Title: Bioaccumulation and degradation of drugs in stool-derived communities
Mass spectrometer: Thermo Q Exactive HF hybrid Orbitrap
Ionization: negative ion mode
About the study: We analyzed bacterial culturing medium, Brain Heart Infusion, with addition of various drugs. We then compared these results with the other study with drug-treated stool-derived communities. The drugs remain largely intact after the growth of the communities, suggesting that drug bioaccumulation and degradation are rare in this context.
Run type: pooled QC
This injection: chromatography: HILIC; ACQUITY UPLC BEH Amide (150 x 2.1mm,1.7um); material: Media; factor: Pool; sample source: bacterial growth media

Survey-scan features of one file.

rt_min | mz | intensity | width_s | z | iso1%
2.68 | 232.931 | 1.2e6 | 5 | - | -
2.68 | 410.131 | 1.1e6 | 2 | - | -
2.68 | 131.034 | 8.1e5 | 2 | - | -
2.68 | 410.179 | 6.9e5 | 2 | - | -
2.68 | 284.045 | 6.8e5 | 2 | - | -
2.68 | 399.189 | 6.7e5 | 2 | - | -
2.68 | 284.137 | 6.6e5 | 2 | - | -
2.68 | 458.189 | 6.4e5 | 2 | - | -
2.68 | 130.050 | 5.6e5 | 3 | - | -
2.68 | 454.204 | 5.5e5 | 3 | - | -
2.68 | 333.016 | 5.5e5 | 2 | - | -
2.68 | 319.171 | 5.4e5 | 2 | - | -
2.68 | 371.266 | 5.3e5 | 3 | - | -
2.68 | 338.136 | 5.1e5 | 2 | - | -
2.68 | 131.045 | 5.1e5 | 2 | - | -
2.68 | 89.779 | 5.0e5 | 2 | - | -
2.68 | 417.199 | 4.7e5 | 10 | - | -
2.68 | 357.251 | 4.7e5 | 3 | - | -
2.68 | 261.979 | 4.7e5 | 3 | - | -
2.68 | 375.189 | 4.5e5 | 5 | - | -
2.68 | 283.153 | 4.1e5 | 2 | - | -
2.68 | 490.252 | 3.8e5 | 3 | - | -
2.68 | 486.257 | 3.8e5 | 2 | - | -
2.68 | 573.268 | 3.7e5 | 3 | - | -
2.68 | 385.173 | 3.6e5 | 2 | - | -
2.68 | 89.781 | 3.5e5 | 2 | - | -
2.68 | 351.087 | 3.5e5 | 4 | - | -
2.68 | 401.204 | 3.3e5 | 7 | - | -
2.68 | 472.204 | 2.9e5 | 3 | - | -
2.68 | 529.263 | 2.9e5 | 2 | - | -
2.68 | 233.970 | 2.9e5 | 2 | - | -
2.68 | 357.142 | 2.9e5 | 2 | - | -
2.68 | 245.126 | 2.8e5 | 3 | - | -
2.68 | 221.067 | 2.6e5 | 4 | - | -
2.68 | 222.008 | 2.6e5 | 3 | - | -
2.68 | 216.051 | 2.5e5 | 4 | - | -
2.68 | 319.984 | 2.4e5 | 3 | - | -
2.68 | 472.242 | 2.4e5 | 7 | - | -
2.68 | 312.022 | 2.4e5 | 2 | - | -
2.68 | 389.130 | 2.4e5 | 3 | - | -
2.68 | 413.204 | 2.4e5 | 6 | - | -
2.68 | 309.065 | 2.3e5 | 2 | - | -
2.68 | 188.941 | 2.3e5 | 5 | - | -
2.68 | 261.088 | 2.2e5 | 2 | - | -
2.68 | 392.168 | 2.1e5 | 3 | - | -
2.68 | 402.200 | 2.0e5 | 7 | - | -
2.68 | 72.992 | 1.9e5 | 3 | - | -
2.68 | 347.110 | 1.7e5 | 5 | - | -
2.68 | 446.226 | 1.7e5 | 3 | - | -
2.68 | 473.225 | 1.6e5 | 6 | - | -
2.68 | 416.216 | 1.3e5 | 5 | - | -
2.68 | 422.142 | 1.3e6 | 2 | - | -
2.68 | 498.231 | 1.0e6 | 2 | - | -
2.68 | 484.215 | 9.9e5 | 2 | - | -
2.68 | 560.240 | 9.5e5 | 3 | 1 | 31
2.68 | 544.263 | 8.4e5 | 2 | - | -
2.68 | 446.142 | 7.3e5 | 2 | - | -
2.68 | 436.193 | 5.0e5 | 3 | - | -
2.68 | 367.105 | 4.8e5 | 2 | - | -
2.68 | 183.974 | 4.8e5 | 1 | - | -
2.68 | 273.979 | 4.1e5 | 2 | - | -
2.68 | 272.078 | 4.1e5 | 2 | - | -
2.68 | 496.215 | 3.8e5 | 2 | - | -
2.68 | 200.056 | 3.6e5 | 10 | - | -
2.68 | 313.116 | 3.5e5 | 2 | - | -
2.68 | 481.215 | 3.4e5 | 2 | - | -
2.68 | 234.062 | 3.4e5 | 3 | - | -
2.68 | 202.035 | 3.3e5 | 3 | - | -
2.68 | 490.166 | 3.3e5 | 3 | - | -
2.68 | 298.070 | 3.1e5 | 3 | - | -
2.68 | 313.078 | 3.1e5 | 3 | - | -
2.68 | 233.930 | 2.8e5 | 4 | - | -
2.68 | 495.231 | 2.7e5 | 3 | - | -
2.68 | 306.113 | 2.6e5 | 3 | - | -
2.68 | 507.231 | 2.0e5 | 3 | - | -
2.68 | 61.033 | 1.9e5 | 3 | - | -
2.68 | 456.246 | 1.6e5 | 6 | - | -
2.68 | 144.991 | 1.4e5 | 13 | - | -
2.69 | 345.104 | 1.3e6 | 2 | - | -
2.69 | 315.168 | 1.2e6 | 6 | 1 | 18
2.69 | 435.189 | 9.8e5 | 3 | - | -
2.69 | 468.220 | 5.3e5 | 3 | - | -
2.69 | 269.137 | 4.2e5 | 1 | - | -
2.69 | 489.268 | 2.8e5 | 3 | - | -
2.69 | 633.290 | 2.4e5 | 2 | - | -
2.69 | 103.039 | 1.6e5 | 17 | - | -
2.70 | 202.997 | 4.4e5 | 3 | - | -
2.70 | 495.258 | 3.0e5 | 2 | - | -
2.70 | 344.056 | 2.5e5 | 2 | - | -
2.70 | 563.248 | 2.4e5 | 2 | - | -
2.70 | 378.134 | 1.9e5 | 3 | - | -
2.70 | 457.231 | 1.7e5 | 3 | - | -
2.71 | 226.039 | 1.4e6 | 4 | - | -
2.71 | 526.216 | 1.1e6 | 3 | 1 | 28
2.71 | 191.056 | 6.9e5 | 3 | - | -
2.71 | 396.054 | 3.5e5 | 3 | - | -
2.71 | 201.099 | 3.1e5 | 2 | - | -
2.71 | 458.226 | 2.6e5 | 6 | - | -
2.71 | 574.273 | 2.4e5 | 3 | - | -
2.71 | 182.996 | 2.1e5 | 2 | - | -
